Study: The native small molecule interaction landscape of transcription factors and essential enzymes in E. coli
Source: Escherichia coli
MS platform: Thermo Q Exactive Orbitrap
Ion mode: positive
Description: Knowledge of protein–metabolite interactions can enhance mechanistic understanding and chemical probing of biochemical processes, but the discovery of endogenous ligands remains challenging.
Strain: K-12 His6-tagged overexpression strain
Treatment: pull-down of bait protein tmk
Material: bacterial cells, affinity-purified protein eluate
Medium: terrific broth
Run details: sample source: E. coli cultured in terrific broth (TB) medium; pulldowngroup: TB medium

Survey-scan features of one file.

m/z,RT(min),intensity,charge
319.894,1.26,8.7e4,-
184.888,1.28,2.7e5,-
203.243,1.28,1.1e5,-
224.881,1.38,2.5e5,-
290.852,1.38,2.1e5,-
265.365,1.38,1.2e5,-
344.019,1.38,9.4e4,-
118.090,1.42,2.3e5,-
265.136,1.42,1.0e5,-
162.906,1.44,1.3e5,-
118.087,1.46,1.6e5,-
265.361,1.46,1.5e5,-
469.147,1.46,1.1e5,-
403.175,1.48,1.8e5,-
258.223,1.50,1.2e5,-
260.063,1.50,1.1e5,-
282.044,1.50,1.1e5,-
363.183,1.52,1.3e5,-
297.211,1.56,2.8e5,-
257.219,1.58,7.5e5,-
235.140,1.69,1.0e5,-
265.132,1.71,1.4e5,-
265.366,1.75,1.2e5,-
265.136,1.94,1.2e5,-
290.883,2.07,1.6e5,-
250.890,2.09,1.7e5,-
144.927,2.17,6.2e5,-
184.919,2.17,1.2e5,-
217.047,2.26,1.4e5,-
265.364,2.28,1.5e5,-
155.920,2.28,9.8e4,-
362.193,2.37,1.6e5,-
492.403,2.39,1.7e5,-
177.055,2.54,2.5e5,-
203.247,2.58,3.4e5,-
302.100,2.58,3.3e5,-
364.189,2.58,8.5e4,-
321.167,2.60,3.2e5,-
126.127,2.60,8.6e4,-
156.990,2.67,1.3e5,-
216.050,2.67,9.0e4,-
120.138,2.69,9.5e4,-
709.150,2.71,1.3e5,-
218.082,2.77,2.8e5,-
265.135,2.77,1.5e5,-
203.242,2.77,1.3e5,-
118.157,2.84,2.1e5,-
265.364,2.84,1.5e5,-
323.162,2.88,1.5e5,-
116.962,2.88,1.0e5,-
304.096,2.92,1.7e5,-
156.078,2.92,1.3e5,-
235.334,2.94,1.0e5,-
235.139,2.94,8.9e4,-
235.141,3.01,1.1e5,-
118.088,3.03,2.0e5,-
293.172,3.07,9.0e4,-
265.130,3.11,1.3e5,-
118.157,3.20,1.9e5,-
157.988,3.20,1.3e5,-
141.102,3.20,1.2e5,-
203.243,3.29,1.2e5,-
265.361,3.31,1.6e5,-
183.185,3.35,1.0e5,-
118.157,3.39,1.7e5,-
493.406,3.39,8.7e4,-
150.127,3.41,2.2e5,-
265.130,3.44,1.3e5,-
118.089,3.56,1.5e5,-
372.285,3.58,8.7e4,-
235.143,3.65,1.1e5,-
118.088,3.67,2.2e5,-
170.177,3.67,1.6e5,-
265.365,3.73,1.3e5,-
203.243,3.73,1.0e5,-
199.216,3.80,4.2e5,-
164.127,3.82,2.7e5,-
265.363,3.82,1.5e5,-
118.087,3.82,1.2e5,-
235.335,3.93,1.1e5,-
118.156,3.95,2.3e5,-
403.176,3.97,3.1e5,-
118.089,3.97,1.7e5,-
235.139,4.03,9.6e4,-
265.361,4.10,1.2e5,-
118.088,4.16,2.5e5,-
469.147,4.16,1.4e5,-
265.366,4.22,1.1e5,-
265.134,4.31,1.4e5,-
389.282,4.39,1.2e5,-
235.331,4.39,1.1e5,-
265.137,4.44,1.1e5,-
118.156,4.46,2.3e5,-
265.132,4.48,1.6e5,-
235.143,4.48,1.1e5,-
480.298,4.61,1.1e5,-
178.158,4.63,1.9e5,-
164.143,4.63,1.1e5,-
369.313,4.71,2.1e5,-
118.088,4.82,2.6e5,-
363.183,4.91,2.9e5,-
118.156,4.91,2.7e5,-
235.331,4.95,1.5e5,-
265.133,4.99,1.5e5,-
235.142,5.01,1.5e5,-
265.131,5.14,1.3e5,-
118.157,5.16,2.8e5,-
118.087,5.16,1.8e5,-
397.136,5.18,8.8e4,-
235.335,5.20,1.4e5,-
300.264,5.25,1.6e5,-
265.135,5.27,1.3e5,-
183.148,5.27,1.2e5,-
265.364,5.35,1.5e5,-
265.360,5.39,1.1e5,-
265.131,5.41,1.4e5,-
203.247,5.44,2.9e5,-
116.143,5.46,5.6e6,1
118.088,5.48,2.7e5,-
279.263,5.48,1.7e5,-
118.156,5.50,2.8e5,-
186.109,5.52,2.1e5,-
383.329,5.52,1.9e5,-
118.157,5.61,2.9e5,-
146.153,5.65,1.0e5,-
234.917,5.65,9.5e4,-
236.235,5.67,1.4e6,-
141.107,5.67,2.8e5,-
326.053,5.67,8.8e4,-
124.109,5.69,2.9e5,-
235.336,5.69,1.3e5,-
469.147,5.71,1.3e5,-
363.183,5.73,2.9e5,-
128.953,5.75,8.0e5,-
180.096,5.75,5.5e5,-
403.175,5.75,2.9e5,-
246.068,5.75,2.4e5,-
480.298,5.75,1.2e5,-
459.110,5.75,9.1e4,-
168.945,5.75,8.9e4,-
150.127,5.80,1.7e5,-
118.088,5.82,3.2e5,-
286.060,5.82,2.2e5,-
178.158,5.84,3.0e5,-
298.215,5.84,1.3e5,-
204.251,5.88,8.5e4,-
297.211,5.90,7.7e5,-
265.361,5.90,1.5e5,-
536.234,5.97,1.2e5,-
235.335,6.12,1.6e5,-
265.136,6.12,1.2e5,-
265.365,6.12,1.2e5,-
118.089,6.16,3.2e5,-
386.373,6.16,1.1e5,-
203.242,6.18,1.1e5,-
292.180,6.22,9.3e4,-
118.156,6.24,3.1e5,-
118.087,6.24,2.7e5,-
397.345,6.24,1.6e5,-
118.150,6.35,9.0e4,-
235.331,6.39,2.1e5,-
209.201,6.39,1.5e5,-
105.138,6.39,1.3e5,-
265.365,6.41,1.2e5,-
321.183,6.43,1.8e6,1
265.135,6.47,1.4e5,-
218.189,6.49,9.2e4,-
118.090,6.53,2.1e5,-
425.376,6.55,3.2e5,1
458.338,6.55,1.9e5,1
1067.353,6.55,1.6e5,-
329.245,6.55,1.1e5,-
364.148,6.60,3.3e5,-
361.149,6.60,2.7e5,-
365.147,6.62,3.6e5,-
366.149,6.62,2.4e5,-
128.953,6.68,1.0e5,-
363.147,6.70,1.9e5,-
232.087,6.70,8.7e4,-
367.148,6.72,4.3e5,-
400.109,6.72,8.9e4,-
425.376,6.76,2.6e6,1
441.371,6.76,4.4e5,-
403.109,6.76,1.3e5,-
483.381,6.76,9.0e4,-
651.388,6.78,1.4e5,-
550.268,6.78,1.4e5,-
534.354,6.80,3.3e5,-
268.256,6.80,2.0e5,-
203.243,6.80,1.1e5,-
381.127,6.80,8.4e4,-
368.151,6.83,1.1e5,-
369.150,6.85,2.2e5,-
397.136,6.87,9.3e4,-
164.143,6.87,8.7e4,-
877.817,6.87,8.4e4,-
578.380,6.89,6.2e5,1
116.143,6.91,2.8e6,1
118.156,6.93,5.0e5,-
324.169,6.93,8.5e4,-
622.406,6.95,5.2e5,1
638.401,6.95,1.3e5,-
118.020,6.95,8.8e4,-
117.147,6.97,2.3e5,-
265.364,6.97,1.4e5,-
118.087,6.99,3.8e5,-
258.216,6.99,1.2e5,-
121.130,6.99,1.1e5,-
118.225,6.99,9.4e4,-
666.432,7.01,3.9e5,1
547.413,7.01,1.2e5,-
118.089,7.03,4.2e5,-
710.458,7.03,3.0e5,-
186.110,7.03,9.2e4,-
265.134,7.05,1.3e5,-
754.484,7.07,1.7e5,-
235.143,7.09,2.9e5,-
292.180,7.09,1.4e5,-
329.246,7.09,1.2e5,-
192.174,7.09,1.1e5,-
401.108,7.09,9.6e4,-
118.088,7.11,5.4e5,-
124.109,7.11,1.1e5,-
353.207,7.14,2.0e5,-
1067.412,7.14,9.9e4,-
343.295,7.16,9.3e5,-
460.410,7.16,7.6e5,-
444.415,7.16,4.5e5,-
141.102,7.16,1.6e5,-
118.156,7.18,6.5e5,-
319.167,7.20,2.6e5,-
265.361,7.20,1.2e5,-
203.243,7.20,1.1e5,-
118.094,7.22,9.5e4,-
533.397,7.24,9.6e5,1
469.403,7.26,2.4e8,1
485.397,7.26,5.9e7,1
501.392,7.26,2.1e7,1
501.408,7.26,7.7e6,1
517.402,7.26,2.2e6,1
523.373,7.26,6.5e5,-
441.370,7.26,5.1e5,-
390.264,7.26,4.5e5,-
574.264,7.26,4.4e5,-
406.259,7.26,2.1e5,-
545.356,7.28,1.3e5,-
622.405,7.28,1.0e5,-
192.174,7.28,9.8e4,-
666.433,7.30,1.5e5,-
527.423,7.30,1.4e5,-
329.246,7.30,1.3e5,-
488.299,7.32,2.5e6,1
409.161,7.32,9.5e5,-
526.276,7.32,9.0e5,-
504.294,7.32,4.5e5,-
525.428,7.34,1.8e6,-
798.510,7.34,2.1e5,-
616.440,7.34,1.3e5,-
118.165,7.34,9.2e4,-
600.446,7.36,2.7e5,-
516.315,7.36,1.3e5,-
515.423,7.38,1.3e7,1
547.412,7.38,1.9e6,1
644.472,7.38,3.9e5,-
569.394,7.38,2.7e5,1
265.132,7.38,1.3e5,-
886.564,7.38,1.1e5,-
877.815,7.38,8.8e4,-
531.418,7.40,3.3e6,1
118.088,7.40,6.9e5,-
483.417,7.40,4.5e5,-
688.498,7.40,2.3e5,-
732.523,7.40,1.7e5,-
513.428,7.42,8.5e5,-
180.097,7.42,9.0e4,-
131.154,7.44,1.4e5,-
293.243,7.44,1.3e5,-
164.143,7.44,1.2e5,-
118.225,7.46,1.1e5,-
425.376,7.50,9.2e4,-
477.379,7.52,1.6e6,1
493.374,7.52,4.5e5,-
235.138,7.52,2.3e5,-
409.161,7.52,1.3e5,-
192.174,7.52,1.0e5,-
529.439,7.54,6.2e7,1
488.312,7.54,1.9e6,-
583.410,7.54,5.6e5,1
541.439,7.54,2.4e5,-
292.180,7.54,1.3e5,-
365.133,7.54,1.2e5,-
545.433,7.55,1.7e7,1
561.428,7.55,1.1e7,1
497.433,7.55,3.8e6,1
513.428,7.55,8.3e5,-
118.090,7.55,4.7e5,-
548.434,7.55,2.3e5,-
268.255,7.55,1.8e5,-
488.441,7.57,4.2e5,-
371.326,7.57,3.5e5,-
472.446,7.57,1.7e5,-
117.986,7.57,1.5e5,-
516.331,7.59,4.7e6,1
532.326,7.59,1.2e6,-
554.307,7.59,5.2e5,-
118.158,7.59,5.2e5,-
437.192,7.59,4.3e5,-
488.298,7.59,3.6e5,-
468.331,7.59,1.1e5,-
359.134,7.59,9.4e4,-
553.459,7.61,1.7e6,1
118.088,7.61,7.5e5,-
689.532,7.61,6.4e5,-
733.559,7.63,7.7e5,-
518.406,7.66,9.7e4,-
258.216,7.66,9.7e4,-
543.454,7.68,1.4e7,1
559.449,7.68,4.3e6,1
575.444,7.68,3.5e6,1
821.610,7.68,3.1e5,-
597.425,7.68,2.8e5,-
141.107,7.68,2.0e5,-
235.144,7.70,3.6e5,-
511.449,7.72,5.3e5,-
297.211,7.72,1.9e5,-
369.202,7.72,1.2e5,-
1067.409,7.72,1.2e5,-
265.362,7.72,1.1e5,-
877.817,7.72,8.8e4,-
541.459,7.74,3.9e6,1
573.449,7.74,9.8e5,-
118.156,7.74,9.6e5,-
557.454,7.74,9.4e5,-
554.307,7.76,1.3e5,-
192.174,7.76,1.0e5,-
181.131,7.76,9.4e4,-
257.219,7.78,4.0e6,-
118.094,7.78,1.6e5,-
235.142,7.80,4.7e5,-
677.536,7.81,1.5e6,1
709.526,7.81,1.1e6,-
118.088,7.81,8.7e5,-
693.531,7.81,8.2e5,-
242.283,7.83,1.2e7,1
585.485,7.83,3.0e6,1
601.480,7.83,9.4e5,-
617.475,7.83,9.3e5,-
199.216,7.83,1.5e5,-
203.244,7.83,1.3e5,-
258.222,7.85,6.2e5,-
292.274,7.85,2.0e5,-
877.775,7.85,1.3e5,-
293.243,7.85,9.3e4,-
525.465,7.87,7.2e5,-
333.204,7.87,1.5e5,-
629.512,7.89,1.1e6,1
661.502,7.89,4.0e5,-
645.506,7.89,2.9e5,-
673.538,7.91,8.5e5,-
279.263,7.91,4.2e5,-
390.285,7.91,1.4e5,-
518.310,7.91,1.3e5,-
425.375,7.91,1.0e5,-
717.564,7.93,5.2e5,-
470.302,7.93,2.3e5,-
146.153,7.93,1.8e5,-
450.319,7.93,1.3e5,-
235.335,8.03,4.6e5,-
155.154,8.05,1.1e5,-
118.155,8.09,5.8e5,-
516.472,8.11,3.4e5,-
613.516,8.11,2.2e5,-
642.398,8.13,3.1e5,-
1377.088,8.17,8.9e4,-
118.087,8.19,7.8e5,-
292.180,8.19,1.7e5,-
118.153,8.23,2.0e5,-
540.446,8.27,3.1e5,-
105.138,8.27,1.2e5,-
500.370,8.29,5.7e5,-
836.606,8.29,3.6e5,1
164.143,8.29,1.4e5,-
242.283,8.31,5.0e7,1
704.529,8.31,9.0e5,1
748.554,8.31,7.2e5,1
720.523,8.31,5.0e5,-
792.580,8.31,4.6e5,-
142.159,8.31,2.4e5,-
660.503,8.33,7.5e5,1
676.498,8.33,4.0e5,-
405.277,8.33,2.7e5,-
632.472,8.33,2.3e5,-
390.285,8.35,1.3e5,-
1000.682,8.39,5.9e6,1
1044.708,8.39,5.6e6,1
1088.734,8.39,4.8e6,1
912.629,8.39,4.4e6,1
1132.760,8.39,3.9e6,1
1016.676,8.39,2.9e6,1
1176.786,8.39,2.8e6,-
